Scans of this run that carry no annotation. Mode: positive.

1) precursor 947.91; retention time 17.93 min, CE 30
(68.46,230)
(77.59,232)
(77.72,236)
(102.73,278)
(115.26,246)
(148.46,245)
(168.64,303)
(301.49,1000)
(318.76,268)
(321.68,255)
(428.44,273)
(463.82,271)
(498.76,259)
(887.08,297)

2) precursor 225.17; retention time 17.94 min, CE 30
(56.86,307)
(59.09,363)
(60.52,368)
(65.49,413)
(92.82,347)
(98.83,343)
(102.29,322)
(102.30,324)
(109.54,324)
(126.31,377)
(192.51,339)
(214.78,331)
(222.58,1000)
(222.60,675)

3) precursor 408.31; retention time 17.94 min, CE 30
(58.22,273)
(62.91,273)
(62.91,269)
(68.05,304)
(69.42,306)
(92.86,282)
(96.46,294)
(111.90,268)
(136.12,266)
(177.32,278)
(177.45,274)
(233.83,292)
(301.49,1000)
(404.00,333)

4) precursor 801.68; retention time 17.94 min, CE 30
(68.02,464)
(70.85,575)
(98.40,451)
(105.94,512)
(128.43,477)
(143.51,442)
(168.24,439)
(176.29,456)
(224.81,1000)
(301.49,661)
(331.89,503)
(359.58,527)
(399.62,482)
(464.55,439)

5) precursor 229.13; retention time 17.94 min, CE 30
(50.33,401)
(60.96,524)
(61.02,542)
(61.04,421)
(65.96,399)
(68.72,443)
(71.53,404)
(89.85,441)
(93.46,411)
(136.65,408)
(157.07,406)
(183.19,463)
(224.80,1000)
(224.82,474)

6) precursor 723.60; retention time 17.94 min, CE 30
(61.90,200)
(63.12,172)
(63.14,194)
(65.62,257)
(68.29,175)
(72.40,158)
(74.28,171)
(77.43,157)
(102.10,157)
(102.57,172)
(220.91,1000)
(220.93,339)
(301.49,326)
(626.23,160)

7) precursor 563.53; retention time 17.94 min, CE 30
(55.16,357)
(65.48,485)
(65.49,360)
(68.18,369)
(68.19,374)
(68.24,362)
(74.13,415)
(84.47,377)
(88.51,388)
(150.19,411)
(151.11,355)
(224.56,1000)
(374.64,422)
(488.16,490)

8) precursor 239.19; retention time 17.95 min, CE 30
(54.59,535)
(55.94,515)
(60.53,510)
(61.96,549)
(62.85,523)
(65.39,585)
(77.29,543)
(78.45,557)
(131.14,547)
(151.58,523)
(187.08,601)
(216.28,592)
(225.63,1000)
(225.64,716)

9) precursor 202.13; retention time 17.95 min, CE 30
(62.94,991)
(65.46,844)
(65.49,725)
(68.19,990)
(68.76,888)
(77.38,806)
(90.16,884)
(95.67,901)
(98.23,767)
(99.68,960)
(114.84,864)
(160.02,868)
(160.51,1000)

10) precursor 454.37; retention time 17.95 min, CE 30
(71.33,251)
(72.59,253)
(72.66,250)
(147.46,261)
(190.73,234)
(221.53,577)
(221.55,1000)
(238.98,270)
(260.62,268)
(272.97,296)
(301.48,435)
(301.50,283)
(319.45,235)
(389.21,262)

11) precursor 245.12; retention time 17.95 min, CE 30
(60.47,341)
(62.91,366)
(62.93,358)
(68.11,334)
(68.16,330)
(75.62,327)
(77.37,347)
(80.74,359)
(124.92,389)
(126.29,345)
(178.20,363)
(196.92,360)
(221.16,339)
(223.93,1000)

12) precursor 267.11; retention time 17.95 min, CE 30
(58.18,412)
(62.86,415)
(65.40,396)
(68.07,474)
(68.10,492)
(70.84,394)
(77.27,498)
(91.39,358)
(92.04,362)
(133.51,362)
(145.61,441)
(156.37,350)
(157.03,356)
(224.56,1000)

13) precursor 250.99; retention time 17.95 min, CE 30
(58.07,291)
(62.76,310)
(65.30,281)
(68.02,357)
(73.76,333)
(74.88,357)
(95.53,353)
(99.10,335)
(102.10,340)
(102.11,301)
(133.46,318)
(208.54,294)
(223.14,1000)

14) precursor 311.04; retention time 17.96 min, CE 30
(55.58,418)
(56.61,422)
(68.69,452)
(71.30,467)
(89.20,420)
(98.08,425)
(192.01,417)
(213.27,478)
(223.12,1000)
(223.14,815)
(241.22,446)
(288.90,491)
(294.50,486)
(301.48,426)

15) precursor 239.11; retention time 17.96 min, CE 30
(62.87,450)
(65.41,536)
(68.11,448)
(73.77,450)
(74.14,427)
(95.85,413)
(119.39,421)
(124.92,400)
(144.40,476)
(152.20,417)
(156.85,432)
(183.22,430)
(224.76,1000)
(224.77,452)

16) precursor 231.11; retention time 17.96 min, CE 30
(62.84,471)
(65.38,572)
(67.23,532)
(67.98,531)
(71.58,522)
(73.92,523)
(77.22,590)
(77.22,457)
(81.25,472)
(102.23,472)
(113.01,471)
(164.70,492)
(169.74,501)
(225.60,1000)

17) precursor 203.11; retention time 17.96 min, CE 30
(50.57,888)
(50.68,723)
(51.82,783)
(52.62,760)
(55.31,774)
(70.19,919)
(73.93,1000)
(80.83,879)
(88.33,846)
(88.35,887)
(98.40,864)
(108.07,822)
(165.50,916)
(171.92,933)

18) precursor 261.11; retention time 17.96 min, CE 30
(55.82,460)
(58.24,424)
(65.29,430)
(65.36,508)
(74.02,416)
(80.72,406)
(97.40,411)
(110.05,454)
(148.01,402)
(171.44,433)
(181.21,442)
(209.80,451)
(224.29,501)
(224.30,1000)

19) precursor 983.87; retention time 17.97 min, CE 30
(94.14,128)
(138.10,129)
(139.01,122)
(144.44,129)
(153.96,114)
(161.70,138)
(221.10,1000)
(301.49,290)
(348.14,158)
(358.62,136)
(517.34,152)
(612.63,143)
(660.62,150)
(762.33,140)

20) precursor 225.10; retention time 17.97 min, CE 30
(53.22,814)
(62.88,885)
(65.42,815)
(65.43,980)
(65.54,800)
(68.14,856)
(68.21,734)
(71.01,1000)
(87.20,727)
(88.26,727)
(91.07,993)
(110.08,868)
(120.93,859)
(121.13,866)

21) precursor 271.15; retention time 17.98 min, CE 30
(51.53,435)
(62.94,505)
(65.37,434)
(68.06,469)
(70.83,483)
(80.73,482)
(82.97,490)
(89.46,479)
(139.92,445)
(144.69,549)
(151.31,451)
(196.51,506)
(223.94,574)
(225.16,1000)

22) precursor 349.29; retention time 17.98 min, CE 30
(56.16,250)
(58.16,223)
(68.11,223)
(74.22,205)
(76.77,196)
(77.33,228)
(82.22,200)
(93.03,204)
(106.03,218)
(113.26,198)
(174.57,214)
(220.88,594)
(220.90,1000)
(301.49,455)

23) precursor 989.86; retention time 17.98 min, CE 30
(71.04,472)
(86.31,391)
(92.80,408)
(106.87,386)
(113.36,411)
(162.64,380)
(198.71,435)
(225.34,1000)
(301.49,394)
(302.81,533)
(353.45,412)
(548.17,440)
(895.17,377)
(962.30,410)

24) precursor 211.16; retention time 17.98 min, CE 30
(62.95,716)
(65.41,756)
(65.53,744)
(65.83,726)
(70.96,1000)
(74.84,732)
(77.30,755)
(101.82,777)
(112.68,798)
(116.75,862)
(131.25,748)
(131.75,784)
(152.14,842)
(200.09,815)

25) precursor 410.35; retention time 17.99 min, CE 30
(50.44,331)
(52.87,333)
(60.59,395)
(62.95,334)
(65.48,332)
(68.16,377)
(71.05,332)
(73.77,350)
(74.04,355)
(92.80,561)
(103.34,337)
(108.07,377)
(301.48,690)
(301.50,1000)

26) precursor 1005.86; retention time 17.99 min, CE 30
(71.52,540)
(75.20,532)
(85.08,503)
(162.00,520)
(177.28,549)
(186.95,488)
(207.16,520)
(284.09,548)
(301.48,881)
(301.50,1000)
(337.56,544)
(373.95,497)
(419.98,526)
(539.26,548)

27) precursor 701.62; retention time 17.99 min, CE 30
(50.53,266)
(63.10,248)
(63.18,256)
(68.22,277)
(68.28,284)
(73.67,246)
(102.56,259)
(174.14,266)
(226.69,245)
(239.29,240)
(278.69,282)
(301.48,1000)
(408.84,257)
(555.28,297)

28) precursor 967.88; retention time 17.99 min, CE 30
(74.01,501)
(102.10,476)
(126.93,372)
(176.06,426)
(183.37,394)
(198.80,387)
(198.93,382)
(223.23,734)
(223.24,1000)
(273.39,378)
(440.04,393)
(658.88,468)
(795.06,371)
(881.00,419)

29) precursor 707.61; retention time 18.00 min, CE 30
(65.56,430)
(68.11,495)
(68.18,578)
(68.26,418)
(81.28,400)
(102.31,464)
(182.20,420)
(199.97,428)
(224.22,1000)
(301.49,456)
(415.39,465)
(508.68,412)
(578.15,409)
(656.07,475)

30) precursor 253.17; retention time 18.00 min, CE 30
(62.91,170)
(63.43,164)
(65.51,206)
(68.31,206)
(68.33,189)
(71.12,165)
(71.21,186)
(74.27,169)
(92.34,164)
(107.21,177)
(195.84,178)
(200.42,176)
(220.80,522)
(220.81,1000)

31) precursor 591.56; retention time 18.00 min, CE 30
(62.90,141)
(62.95,160)
(68.19,153)
(74.12,146)
(101.60,144)
(115.25,136)
(118.86,141)
(130.97,151)
(171.80,139)
(221.06,1000)
(221.10,164)
(301.48,240)
(394.75,157)
(544.21,153)

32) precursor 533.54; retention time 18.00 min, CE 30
(51.46,436)
(63.48,422)
(66.54,422)
(70.95,468)
(73.97,437)
(84.47,492)
(88.40,428)
(106.54,508)
(133.87,497)
(152.11,545)
(212.61,482)
(295.65,500)
(301.49,1000)
(386.64,477)

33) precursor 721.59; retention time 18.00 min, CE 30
(52.41,593)
(54.95,563)
(57.95,601)
(63.28,587)
(65.83,532)
(72.16,540)
(90.79,520)
(120.44,656)
(159.75,509)
(171.54,676)
(184.58,503)
(301.48,1000)
(541.09,625)
(602.22,503)

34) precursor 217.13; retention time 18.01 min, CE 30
(57.42,743)
(65.47,798)
(65.53,783)
(65.55,1000)
(66.34,764)
(68.26,1000)
(71.16,743)
(72.66,758)
(74.09,767)
(77.14,817)
(92.16,871)
(110.64,860)
(153.14,799)
(194.39,779)

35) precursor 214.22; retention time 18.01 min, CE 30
(51.63,841)
(54.07,866)
(58.21,892)
(60.26,799)
(62.74,825)
(62.85,789)
(62.86,906)
(65.23,794)
(65.35,829)
(65.38,882)
(67.96,990)
(68.08,1000)
(77.27,946)
(84.44,883)

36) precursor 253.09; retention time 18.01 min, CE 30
(57.58,683)
(62.84,793)
(62.84,731)
(65.42,1000)
(65.48,733)
(65.51,719)
(68.08,814)
(68.11,952)
(75.47,770)
(82.28,651)
(102.22,662)
(116.62,753)
(219.36,664)
(234.61,729)

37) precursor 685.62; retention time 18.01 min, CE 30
(60.39,427)
(60.46,417)
(62.91,457)
(65.43,566)
(68.18,422)
(70.85,480)
(77.24,480)
(79.15,439)
(80.87,518)
(91.16,460)
(119.29,441)
(150.21,433)
(224.84,1000)
(555.37,488)

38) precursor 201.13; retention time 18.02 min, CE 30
(55.09,1000)
(58.53,832)
(59.77,789)
(59.84,827)
(63.40,856)
(68.54,942)
(71.57,939)
(93.57,887)
(102.96,973)
(127.25,881)
(183.91,975)
(193.47,1000)

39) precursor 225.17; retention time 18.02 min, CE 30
(58.84,389)
(64.40,394)
(64.65,405)
(67.43,362)
(67.50,360)
(68.06,382)
(68.07,393)
(68.15,439)
(68.22,467)
(95.53,366)
(130.81,416)
(205.06,399)
(209.59,365)
(222.67,1000)

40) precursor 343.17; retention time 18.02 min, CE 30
(60.92,439)
(62.88,448)
(65.31,411)
(65.39,413)
(65.39,434)
(65.43,405)
(68.15,455)
(71.00,394)
(79.67,392)
(94.73,435)
(106.24,498)
(198.75,412)
(225.40,1000)
(295.09,464)

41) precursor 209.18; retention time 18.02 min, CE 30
(53.47,923)
(62.91,848)
(65.37,1000)
(65.42,891)
(65.45,826)
(73.98,883)
(92.78,933)
(102.30,868)
(113.14,890)
(124.79,997)
(126.55,917)
(132.48,832)
(137.19,778)
(183.65,914)

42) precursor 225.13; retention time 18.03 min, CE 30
(63.45,1000)
(68.31,706)
(68.61,841)
(79.03,771)
(80.85,825)
(109.08,703)
(109.40,797)
(115.95,701)
(132.30,694)
(156.60,758)
(174.60,740)
(194.41,764)
(224.91,830)
(224.92,894)

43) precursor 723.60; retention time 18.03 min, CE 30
(62.86,406)
(68.15,386)
(68.19,401)
(75.67,412)
(78.09,399)
(112.86,377)
(124.76,391)
(156.41,377)
(222.58,1000)
(222.60,703)
(301.49,428)
(318.33,393)
(362.26,417)
(712.51,419)

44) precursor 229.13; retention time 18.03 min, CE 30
(54.57,666)
(55.16,702)
(56.53,823)
(57.31,697)
(63.34,675)
(68.57,781)
(72.05,738)
(93.36,698)
(111.51,739)
(115.26,816)
(222.50,686)
(224.80,1000)
(224.81,990)
(226.19,713)

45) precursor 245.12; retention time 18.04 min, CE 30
(55.29,116)
(63.04,120)
(63.04,121)
(65.59,127)
(68.25,130)
(68.29,129)
(78.43,129)
(84.67,157)
(111.21,132)
(158.34,129)
(189.36,145)
(209.59,128)
(220.92,1000)
(226.47,128)

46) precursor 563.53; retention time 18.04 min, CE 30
(68.11,746)
(68.15,660)
(77.18,696)
(91.07,778)
(108.62,692)
(141.61,716)
(151.99,701)
(205.20,724)
(211.08,675)
(225.29,713)
(225.62,724)
(225.63,1000)
(324.25,729)
(352.99,669)

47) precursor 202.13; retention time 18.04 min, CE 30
(68.05,776)
(68.10,1000)
(71.97,764)
(74.02,996)
(77.21,761)
(77.30,781)
(80.83,832)
(84.46,841)
(92.49,632)
(94.40,661)
(95.98,602)
(102.24,644)
(111.76,618)
(137.54,634)

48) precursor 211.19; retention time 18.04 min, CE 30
(65.22,832)
(68.09,911)
(77.25,756)
(84.00,806)
(88.29,861)
(109.34,1000)
(119.46,907)
(123.35,758)
(123.86,744)
(145.60,754)
(151.47,744)
(178.59,862)
(187.17,953)

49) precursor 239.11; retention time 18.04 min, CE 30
(55.78,393)
(62.81,423)
(65.14,365)
(71.00,406)
(74.00,441)
(84.55,365)
(106.25,372)
(119.89,376)
(136.86,487)
(149.08,376)
(214.28,382)
(214.90,358)
(223.93,1000)
(223.94,535)

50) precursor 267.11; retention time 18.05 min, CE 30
(62.60,440)
(68.09,384)
(68.17,497)
(86.69,356)
(97.24,344)
(100.99,404)
(124.74,434)
(175.98,356)
(193.87,358)
(198.67,389)
(219.16,423)
(224.56,1000)
(250.51,404)

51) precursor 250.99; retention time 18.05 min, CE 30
(59.37,259)
(62.78,231)
(62.87,234)
(85.06,231)
(88.43,258)
(112.53,242)
(119.41,239)
(120.17,256)
(140.99,290)
(192.76,253)
(213.47,253)
(214.76,252)
(215.21,231)
(223.14,1000)

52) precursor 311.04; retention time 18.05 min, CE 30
(51.88,235)
(55.93,228)
(68.69,209)
(68.73,213)
(70.88,183)
(72.66,218)
(92.29,259)
(104.92,213)
(134.21,271)
(183.51,229)
(223.13,1000)

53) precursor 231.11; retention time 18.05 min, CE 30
(50.68,374)
(61.58,438)
(62.84,415)
(65.22,381)
(65.31,396)
(75.37,420)
(77.27,574)
(91.07,369)
(141.14,477)
(147.45,495)
(164.03,461)
(225.59,1000)

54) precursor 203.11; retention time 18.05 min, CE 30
(50.21,513)
(51.65,470)
(66.10,480)
(68.03,515)
(68.08,1000)
(83.05,485)
(84.39,523)
(84.43,595)
(84.43,546)
(88.45,469)
(102.12,472)
(104.05,491)
(108.20,522)
(117.28,495)

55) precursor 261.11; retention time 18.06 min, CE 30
(54.32,186)
(56.35,195)
(74.13,216)
(77.37,205)
(80.82,178)
(81.73,171)
(92.77,183)
(104.04,195)
(105.11,187)
(131.09,174)
(208.24,182)
(218.13,197)
(221.55,1000)
(261.21,182)

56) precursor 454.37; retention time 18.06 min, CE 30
(66.01,206)
(69.02,173)
(69.76,187)
(74.80,185)
(102.09,233)
(127.32,176)
(145.69,202)
(221.53,342)
(221.54,1000)
(225.10,200)
(295.06,174)
(297.12,192)
(301.49,249)
(329.47,223)

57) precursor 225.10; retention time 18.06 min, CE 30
(50.35,737)
(58.12,779)
(62.96,1000)
(62.98,777)
(62.98,782)
(68.19,905)
(77.26,823)
(84.46,833)
(88.27,782)
(94.75,740)
(102.24,792)
(105.79,792)
(108.40,741)
(162.71,797)

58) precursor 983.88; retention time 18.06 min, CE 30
(68.26,135)
(70.99,135)
(71.09,146)
(74.19,144)
(88.52,148)
(102.31,146)
(217.42,140)
(221.10,1000)
(224.55,153)
(301.48,179)
(301.50,209)
(409.06,158)
(505.40,146)
(968.21,178)

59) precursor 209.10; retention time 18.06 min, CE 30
(50.67,893)
(77.12,716)
(81.52,1000)
(82.75,746)
(88.13,835)
(89.26,783)
(93.48,786)
(106.02,792)
(109.84,828)
(119.58,813)
(122.48,787)
(128.18,757)
(154.27,829)
(201.35,733)

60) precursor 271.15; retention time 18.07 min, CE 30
(59.35,428)
(60.40,498)
(62.46,455)
(62.90,562)
(63.83,447)
(65.48,496)
(65.50,443)
(70.90,464)
(97.34,474)
(141.70,461)
(156.93,454)
(168.90,511)
(225.15,560)
(225.16,1000)

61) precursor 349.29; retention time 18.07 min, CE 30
(63.04,301)
(63.51,337)
(74.16,364)
(74.19,302)
(77.84,297)
(92.70,328)
(100.03,363)
(128.77,302)
(148.23,383)
(149.97,324)
(181.85,325)
(252.05,349)
(274.72,372)
(301.48,1000)

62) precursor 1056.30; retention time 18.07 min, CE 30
(86.25,235)
(107.57,246)
(134.25,278)
(183.87,264)
(189.81,271)
(301.49,1000)
(308.12,250)
(353.87,288)
(488.57,232)
(569.19,287)
(579.19,260)
(716.44,260)
(810.42,282)
(957.63,265)

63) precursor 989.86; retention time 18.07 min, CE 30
(74.69,238)
(97.14,253)
(126.93,240)
(168.62,268)
(196.87,261)
(217.10,242)
(229.39,239)
(301.49,1000)
(329.91,250)
(361.72,256)
(629.20,284)
(657.91,271)
(731.01,329)
(807.42,328)

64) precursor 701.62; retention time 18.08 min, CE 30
(55.75,409)
(62.91,418)
(65.45,418)
(70.06,418)
(74.06,367)
(77.16,392)
(84.64,361)
(94.84,401)
(109.93,353)
(120.69,364)
(159.04,354)
(220.54,380)
(225.33,1000)
(238.50,363)

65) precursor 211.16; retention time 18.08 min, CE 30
(60.79,736)
(62.94,771)
(63.03,824)
(64.88,722)
(68.09,1000)
(68.14,962)
(70.94,791)
(77.36,777)
(80.81,809)
(95.26,781)
(102.39,736)
(103.73,748)
(110.91,686)
(198.18,899)

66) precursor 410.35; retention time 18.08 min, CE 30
(55.48,319)
(62.18,293)
(65.38,347)
(66.91,310)
(74.06,356)
(122.42,375)
(203.73,358)
(241.48,340)
(267.82,358)
(301.48,1000)

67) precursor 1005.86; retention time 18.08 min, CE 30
(75.07,263)
(130.65,228)
(134.05,251)
(181.16,238)
(200.47,256)
(258.69,229)
(301.49,1000)
(357.73,265)
(591.40,250)
(766.75,282)
(784.65,256)
(856.80,220)
(933.59,230)
(945.54,255)

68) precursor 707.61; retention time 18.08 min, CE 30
(57.76,418)
(62.90,491)
(71.03,401)
(74.65,422)
(75.50,409)
(80.81,452)
(97.83,439)
(138.97,403)
(187.76,411)
(223.24,1000)
(233.35,397)
(301.49,686)
(539.58,413)
(659.09,446)

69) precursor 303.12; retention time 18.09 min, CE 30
(53.01,251)
(56.53,238)
(63.02,283)
(71.04,233)
(71.12,259)
(73.76,252)
(74.15,250)
(119.58,244)
(122.14,235)
(133.22,246)
(154.10,239)
(277.69,291)
(294.30,299)
(301.49,1000)

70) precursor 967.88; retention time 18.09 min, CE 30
(70.91,345)
(74.02,362)
(74.77,333)
(84.43,361)
(119.74,414)
(144.07,341)
(254.30,337)
(270.02,362)
(301.49,1000)
(361.29,411)
(370.15,510)
(471.35,334)
(496.07,377)

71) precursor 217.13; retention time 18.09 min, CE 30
(51.47,839)
(52.46,726)
(52.70,812)
(58.18,762)
(65.33,781)
(67.79,1000)
(72.05,896)
(77.05,937)
(77.08,833)
(84.21,791)
(136.57,838)
(154.66,958)
(162.39,978)

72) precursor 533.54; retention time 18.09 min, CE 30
(65.07,300)
(65.30,266)
(74.77,263)
(80.55,246)
(80.57,260)
(87.84,248)
(93.55,242)
(128.03,243)
(178.08,293)
(220.80,919)
(220.82,1000)
(247.79,256)
(275.50,240)
(301.49,793)

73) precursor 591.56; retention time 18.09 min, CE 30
(60.42,396)
(61.36,431)
(67.79,427)
(70.72,509)
(79.89,488)
(80.32,446)
(87.84,422)
(98.67,438)
(102.08,434)
(119.34,416)
(205.09,434)
(224.87,1000)
(392.71,427)
(587.62,412)

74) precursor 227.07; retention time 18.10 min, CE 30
(65.16,286)
(65.32,311)
(67.12,293)
(67.40,295)
(67.44,317)
(76.87,315)
(105.55,330)
(131.13,322)
(132.83,315)
(152.63,315)
(224.29,1000)

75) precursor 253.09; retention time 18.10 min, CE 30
(52.54,192)
(57.97,197)
(62.85,204)
(68.08,220)
(73.90,210)
(74.08,237)
(82.63,190)
(94.17,189)
(96.09,201)
(96.47,195)
(192.17,195)
(216.91,195)
(222.40,1000)
(240.17,218)

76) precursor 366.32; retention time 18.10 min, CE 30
(54.48,291)
(68.17,290)
(71.02,292)
(92.63,312)
(97.17,358)
(150.12,307)
(166.00,294)
(197.72,314)
(221.67,645)
(221.69,1000)
(248.95,290)
(257.29,327)
(298.71,302)
(301.48,396)

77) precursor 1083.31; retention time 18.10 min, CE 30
(77.49,233)
(102.10,214)
(108.95,215)
(158.89,222)
(169.67,236)
(301.48,1000)

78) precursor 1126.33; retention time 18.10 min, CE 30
(96.20,289)
(112.58,270)
(114.78,271)
(149.62,334)
(176.58,310)
(197.86,283)
(263.88,292)
(301.47,541)
(301.50,1000)
(354.66,283)
(386.66,325)
(855.50,418)

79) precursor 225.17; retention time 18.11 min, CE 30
(50.68,791)
(62.87,1000)
(62.88,809)
(63.04,784)
(73.23,790)
(77.29,775)
(80.78,769)
(84.13,764)
(90.47,882)
(102.09,839)
(109.30,822)
(156.13,801)
(209.20,860)
(223.26,760)

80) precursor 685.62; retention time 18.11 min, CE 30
(70.99,231)
(77.49,230)
(84.25,258)
(84.51,245)
(89.25,223)
(145.43,230)
(154.65,227)
(158.31,228)
(190.10,249)
(222.97,1000)
(301.49,351)
(316.05,263)
(517.64,271)
(530.99,221)

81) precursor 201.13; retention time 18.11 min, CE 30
(51.47,707)
(57.63,770)
(62.80,712)
(67.64,718)
(70.89,1000)
(72.05,907)
(73.93,745)
(74.00,756)
(74.53,746)
(88.33,753)
(95.84,883)
(128.91,790)
(142.78,833)
(143.87,876)

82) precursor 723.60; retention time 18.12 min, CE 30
(55.24,240)
(68.32,236)
(72.42,252)
(77.06,235)
(81.73,231)
(120.04,237)
(190.99,233)
(209.67,263)
(222.68,1000)
(289.79,269)
(301.49,263)
(312.52,289)
(403.86,240)
(525.28,234)

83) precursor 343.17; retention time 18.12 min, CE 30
(68.39,193)
(71.97,186)
(72.79,197)
(79.35,180)
(87.84,185)
(98.46,193)
(102.91,188)
(105.09,186)
(138.59,203)
(183.88,196)
(262.53,186)
(301.49,1000)
(322.40,193)
(338.76,193)

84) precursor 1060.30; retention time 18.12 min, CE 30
(74.20,211)
(77.54,199)
(77.56,219)
(80.91,206)
(200.98,231)
(301.49,1000)
(355.84,213)
(504.83,196)
(532.37,204)
(606.66,205)
(685.89,203)
(727.29,231)
(903.28,213)
(951.18,211)

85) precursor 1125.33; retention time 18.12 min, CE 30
(96.02,227)
(105.14,196)
(105.70,212)
(119.76,199)
(126.68,206)
(136.62,210)
(202.22,212)
(206.47,215)
(224.85,232)
(301.49,1000)
(508.70,224)
(626.35,248)
(658.02,230)
(733.54,279)

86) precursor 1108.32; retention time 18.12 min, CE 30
(77.97,216)
(83.47,196)
(94.31,192)
(138.12,185)
(182.21,188)
(190.21,197)
(301.49,1000)
(309.73,205)
(310.89,191)
(371.99,228)
(733.54,312)
(738.73,227)
(781.42,238)
(807.71,252)

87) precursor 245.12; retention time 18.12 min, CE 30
(61.35,458)
(63.07,526)
(63.41,433)
(65.39,547)
(65.48,502)
(71.05,463)
(83.29,499)
(98.48,472)
(102.13,508)
(225.40,1000)

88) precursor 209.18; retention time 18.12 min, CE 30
(60.01,828)
(63.61,772)
(65.46,741)
(68.30,902)
(71.14,801)
(88.48,799)
(88.49,759)
(117.34,1000)
(118.84,785)
(140.50,862)
(145.66,993)
(146.09,841)
(175.22,767)
(198.70,866)

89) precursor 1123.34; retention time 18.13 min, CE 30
(84.91,262)
(142.56,263)
(149.39,259)
(221.35,1000)
(221.36,592)
(221.85,272)
(299.04,277)
(301.48,352)
(301.50,397)
(335.33,324)
(453.55,266)
(652.97,264)
(671.70,279)
(908.77,261)

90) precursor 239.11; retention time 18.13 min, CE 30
(55.63,458)
(62.96,630)
(65.46,446)
(65.57,498)
(71.07,529)
(91.80,445)
(92.54,483)
(98.55,429)
(107.49,463)
(110.36,465)
(137.26,439)
(156.37,436)
(219.84,517)
(225.63,1000)

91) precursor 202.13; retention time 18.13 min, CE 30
(56.87,765)
(58.58,826)
(60.55,741)
(62.97,822)
(63.63,945)
(68.36,733)
(71.14,1000)
(72.47,802)
(77.31,880)
(87.57,714)
(91.82,726)
(100.90,718)
(107.83,825)
(123.67,800)

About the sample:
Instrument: Thermo Q Exactive HF-X Orbitrap
Method: reversed phase C30, polarity switching
Run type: pooled QC
Sample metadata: sample source: Plasma VLDL Fraction; sec fraction: QC Pool; chromatography: Reversed phase; Thermo Accucore C30 (150 x 2.1 mm, 2.6 µm); material: Blood (plasma)
Title: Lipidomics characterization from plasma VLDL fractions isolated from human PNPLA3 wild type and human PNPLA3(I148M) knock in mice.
